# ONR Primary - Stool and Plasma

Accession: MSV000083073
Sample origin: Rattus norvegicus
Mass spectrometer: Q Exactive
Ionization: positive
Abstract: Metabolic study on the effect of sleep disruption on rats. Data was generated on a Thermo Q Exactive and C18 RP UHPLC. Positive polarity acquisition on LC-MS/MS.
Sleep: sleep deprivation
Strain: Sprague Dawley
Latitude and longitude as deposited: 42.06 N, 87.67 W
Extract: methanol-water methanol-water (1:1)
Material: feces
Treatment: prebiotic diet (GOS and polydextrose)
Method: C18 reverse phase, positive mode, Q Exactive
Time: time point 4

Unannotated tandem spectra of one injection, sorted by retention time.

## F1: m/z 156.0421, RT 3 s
53.0754 (20), 72.9378 (325), 73.9382 (47), 74.0972 (169), 90.9481 (122), 108.9586 (39), 113.9640 (461), 114.9668 (41), 115.9642 (71), 130.0629 (115), 131.9745 (262), 132.9764 (29), 156.0422 (999)

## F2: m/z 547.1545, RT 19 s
158.9963 (62), 173.0123 (89), 177.0074 (50), 185.0124 (79), 191.0233 (62), 203.0231 (65), 221.0331 (60), 251.0441 (51), 293.0543 (499), 311.0649 (999), 312.0700 (63), 547.1560 (191)

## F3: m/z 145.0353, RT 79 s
72.0817 (61), 84.9604 (88), 97.0082 (87), 122.0195 (999)

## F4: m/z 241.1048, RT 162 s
65.4253 (52), 68.2599 (52), 68.3707 (47), 69.3174 (55), 74.8287 (55), 76.7268 (51), 80.3134 (58), 86.0969 (140), 90.4824 (55), 241.1046 (999)

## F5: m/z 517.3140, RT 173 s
65.9530 (48), 70.9743 (46), 72.0815 (67), 86.0970 (128), 333.0895 (69), 363.7812 (55), 517.3187 (999)

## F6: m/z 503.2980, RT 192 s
70.0660 (36), 72.0815 (82), 86.0970 (114), 89.9179 (35), 173.1287 (77), 192.2293 (32), 201.1237 (42), 503.2980 (999)

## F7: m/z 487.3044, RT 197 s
63.9790 (52), 72.0815 (118), 86.0969 (441), 172.9311 (62), 178.0515 (61), 215.1394 (88), 243.1341 (155), 487.3051 (999)

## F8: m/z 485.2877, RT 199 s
62.9336 (34), 70.0659 (43), 86.0969 (97), 110.0717 (103), 156.0768 (70), 174.2021 (40), 341.1439 (43), 429.4491 (46), 485.2895 (999)

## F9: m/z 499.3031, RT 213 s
70.0657 (45), 86.0966 (62), 110.0719 (44), 120.0815 (101), 156.0770 (111), 166.0888 (61), 499.3088 (999)

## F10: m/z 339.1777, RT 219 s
93.0702 (118), 123.8463 (73), 126.0909 (87), 133.8648 (80), 146.8352 (84), 238.1800 (169), 330.6971 (94), 339.1761 (999)

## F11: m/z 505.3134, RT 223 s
57.9265 (32), 86.0969 (53), 109.1014 (48), 150.9630 (41), 281.1970 (47), 335.9221 (43), 365.9372 (40), 483.7297 (54), 487.3024 (79), 505.3136 (999)

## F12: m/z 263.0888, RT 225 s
54.0523 (52), 62.9410 (53), 63.9167 (54), 70.0658 (162), 73.0461 (55), 81.0705 (107), 96.8673 (55), 133.1010 (97), 178.0942 (66), 217.1208 (73), 223.1160 (132), 232.1220 (106), 245.1536 (74), 263.0892 (999)

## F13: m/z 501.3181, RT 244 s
262.8367 (25), 433.4390 (27), 465.2955 (28), 483.3185 (163), 501.3255 (999)

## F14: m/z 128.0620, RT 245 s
55.0550 (55), 71.0497 (37), 82.0658 (106), 84.0816 (49), 128.0623 (999)

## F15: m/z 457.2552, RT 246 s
61.9812 (51), 69.0705 (72), 81.0704 (118), 95.0860 (109), 107.0858 (58), 109.1016 (195), 117.0588 (53), 121.1012 (75), 133.1019 (64), 135.1168 (76), 147.1176 (60), 159.1172 (99), 171.1170 (87), 173.1324 (78), 189.1263 (65), 218.7689 (65), 256.0675 (67), 439.2456 (165), 451.1120 (65), 457.2538 (999)

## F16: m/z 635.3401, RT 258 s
140.0686 (102), 148.0733 (175), 202.0839 (449), 203.0890 (50), 204.0633 (176), 206.0785 (204), 327.1696 (206), 331.1627 (999), 332.1660 (71)

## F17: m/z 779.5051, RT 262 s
373.2351 (999), 374.2377 (111), 427.2460 (113), 428.2486 (112), 429.2601 (485), 430.2674 (55), 604.0738 (42)

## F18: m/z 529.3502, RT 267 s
87.9162 (61), 110.0722 (106), 112.8603 (72), 156.0765 (86), 160.1954 (62), 161.1845 (64), 234.8248 (71), 263.8051 (69), 386.2188 (77), 529.3547 (999)

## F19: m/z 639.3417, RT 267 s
53.9969 (45), 135.0452 (52), 140.0684 (81), 168.0654 (115), 180.1021 (999), 347.1615 (359), 372.8098 (58), 421.7823 (69), 569.8558 (70)

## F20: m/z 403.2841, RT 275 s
81.0705 (140), 93.0705 (128), 95.0859 (239), 105.0706 (138), 107.0860 (211), 109.1018 (180), 119.0858 (241), 121.1014 (250), 133.1013 (151), 135.1172 (110), 137.0961 (226), 145.1013 (135), 147.1170 (176), 159.1167 (218), 161.1331 (121), 171.1164 (113), 173.1329 (178), 199.1489 (154), 227.1438 (114), 245.1551 (125), 249.1855 (112), 261.1857 (144), 349.2526 (252), 367.2641 (760), 368.2672 (130), 385.2755 (999), 386.2791 (218), 403.2899 (561)

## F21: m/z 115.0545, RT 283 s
55.9353 (42), 56.9657 (10), 69.0707 (17), 70.0660 (17), 71.0299 (15), 72.9380 (140), 73.9384 (23), 74.9385 (38), 89.0390 (9), 90.9483 (56), 92.9487 (21), 98.0248 (9), 108.9590 (17), 115.0547 (999)

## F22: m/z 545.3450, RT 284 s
57.0293 (52), 75.0198 (65), 102.0139 (60), 110.8492 (65), 140.0683 (999), 215.1907 (77), 217.1240 (71), 237.7738 (60), 421.1257 (76), 424.1551 (79), 524.5749 (84), 545.3514 (687)

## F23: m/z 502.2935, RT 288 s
63.9193 (12), 112.8873 (13), 130.0497 (16), 502.2958 (999)

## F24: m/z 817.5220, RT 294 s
355.2633 (162), 373.2737 (125), 411.2509 (999), 412.2517 (96), 429.2615 (723), 430.2625 (84), 431.2751 (46)

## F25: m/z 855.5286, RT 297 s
365.2075 (99), 411.2207 (102), 429.2314 (113), 447.2431 (655), 448.2462 (120), 465.2531 (999), 466.2584 (139), 483.2607 (67)

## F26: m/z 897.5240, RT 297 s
80.9486 (999), 453.2575 (204), 489.2365 (438), 490.2392 (45)

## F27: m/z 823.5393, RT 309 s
72.0168 (41), 81.0707 (141), 191.0852 (54), 194.9922 (58), 357.2756 (53), 367.3420 (55), 413.2387 (77), 431.2464 (388), 449.2581 (999), 450.2651 (82), 468.9230 (56), 505.5344 (57), 616.1566 (63)

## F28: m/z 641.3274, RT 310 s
212.0660 (352), 224.0659 (999), 225.0690 (45), 315.1682 (172), 337.1497 (657), 338.1530 (48), 349.1509 (104)

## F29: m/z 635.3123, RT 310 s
180.1019 (61), 224.0594 (175), 242.0701 (97), 254.0705 (56), 331.1357 (133), 343.1389 (60), 349.1437 (999), 350.1466 (91), 367.1547 (423), 372.1601 (42), 385.1440 (91), 456.2157 (99), 510.2287 (135)

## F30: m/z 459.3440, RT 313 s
56.9916 (48), 69.0705 (39), 93.0967 (62), 95.0862 (118), 105.0704 (81), 107.0860 (84), 119.0859 (73), 121.1016 (100), 123.1172 (80), 133.0202 (54), 135.1170 (63), 147.1171 (83), 149.0965 (102), 159.1165 (55), 165.1278 (61), 203.1449 (53), 217.0093 (55), 320.1823 (51), 441.3371 (64), 459.3486 (999)
